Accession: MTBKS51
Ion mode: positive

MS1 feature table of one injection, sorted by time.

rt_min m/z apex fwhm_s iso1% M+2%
6.63 159.965 3.1e1 21 - -
6.63 169.976 2.9e1 14 - -
6.66 130.967 1.2e2 296 - -
6.66 143.040 2.9e1 7 - -
6.68 102.012 6.2e1 7 - -
6.69 154.990 5.9e1 4 - -
6.69 111.983 4.0e1 7 - -
6.72 186.956 9.6e1 17 - -
6.75 102.016 6.0e1 9 - -
6.76 154.987 5.4e1 12 - -
6.77 169.975 3.1e1 6 - -
6.77 182.974 4.3e1 10 - -
6.84 156.967 3.3e1 3 - -
6.91 154.990 5.9e1 3 - -
6.91 111.981 3.9e1 9 - -
6.92 171.992 3.0e1 9 - -
6.93 111.986 3.3e1 3 - -
6.98 141.957 6.4e1 5 - -
6.98 169.978 3.2e1 19 - -
6.98 159.964 3.0e1 6 - -
7.00 186.955 1.0e2 14 - -
7.00 154.992 4.5e1 6 - -
7.03 115.966 3.0e1 53 - -
7.04 111.985 4.1e1 3 - -
7.09 111.983 4.3e1 6 - -
7.11 159.970 3.4e1 4 - -
7.13 154.991 5.7e1 4 - -
7.14 102.013 5.4e1 25 - -
7.14 171.992 3.5e1 15 - -
7.16 130.008 8.6e1 178 - -
7.18 159.966 3.3e1 13 - -
7.20 154.987 4.8e1 12 - -
7.31 154.984 5.1e1 3 - -
7.32 111.983 4.2e1 12 - -
7.34 128.952 9.1e1 79 - -
7.38 182.973 3.9e1 5 - -
7.38 171.995 3.1e1 7 - -
7.41 143.039 3.3e1 10 - -
7.42 158.002 1.2e2 299 - -
7.46 115.966 3.0e1 19 - -
7.52 128.950 9.2e1 3 - -
7.55 102.014 4.9e1 11 - -
7.59 154.988 5.7e1 15 - -
7.63 139.987 3.3e1 7 - -
7.65 143.039 3.7e1 25 - -
7.69 111.983 4.6e1 20 - -
7.70 156.967 3.0e1 6 - -
7.72 169.976 2.9e1 7 - -
7.74 141.959 8.1e1 122 - -
7.81 182.973 3.8e1 4 - -
7.81 115.963 3.0e1 20 - -
7.86 186.956 1.1e2 71 - -
7.87 169.975 3.3e1 5 - -
7.88 182.974 4.0e1 3 - -
7.88 171.995 3.3e1 4 - -
7.88 156.971 3.2e1 6 - -
7.92 171.993 3.6e1 20 - -
8.06 111.985 4.1e1 15 - -
8.11 154.989 5.5e1 15 - -
8.14 128.951 9.3e1 135 - -
8.14 143.039 3.2e1 19 9 -
8.19 228.192 7.0e1 11 - -
8.20 154.986 4.5e1 4 - -
8.20 145.930 3.0e1 7 - -
8.26 156.968 3.4e1 17 - -
8.36 169.977 3.5e1 11 - -
8.37 182.975 3.3e1 4 - -
8.38 143.041 3.1e1 12 - -
8.41 154.985 5.4e1 6 - -
8.44 154.988 6.0e1 9 - -
8.50 186.956 1.1e2 32 - -
8.53 154.991 4.4e1 7 - -
8.58 111.983 5.3e1 63 - -
8.63 156.967 2.9e1 14 - -
8.64 159.962 3.1e1 8 - -
8.66 154.990 5.0e1 3 - -
8.68 169.978 3.5e1 18 - -
8.68 139.987 3.3e1 47 - -
8.68 184.982 3.1e1 12 - -
8.79 130.008 8.8e1 176 - -
8.83 169.976 3.2e1 10 - -
8.85 171.993 2.9e1 44 - -
8.86 184.979 4.1e1 3 - -
8.89 154.987 5.3e1 17 - -
8.92 790.349 1.1e2 6 50 17
8.92 409.152 7.3e1 10 - -
8.92 487.084 5.3e1 4 31 50
8.92 455.201 3.6e1 5 36 -
8.93 474.233 1.3e2 10 29 -
8.93 432.224 1.1e2 5 - -
8.93 267.119 1.0e2 11 - -
8.93 121.064 1.0e2 7 - -
8.93 466.209 8.3e1 7 - -
8.93 486.080 7.4e1 7 - -
8.93 369.162 4.2e1 11 29 -
8.94 281.098 4.9e1 5 21 -
8.94 488.248 3.6e1 12 - -
8.95 419.218 7.7e1 4 - -
8.95 369.156 4.5e1 4 - -
8.95 156.970 3.3e1 4 - -
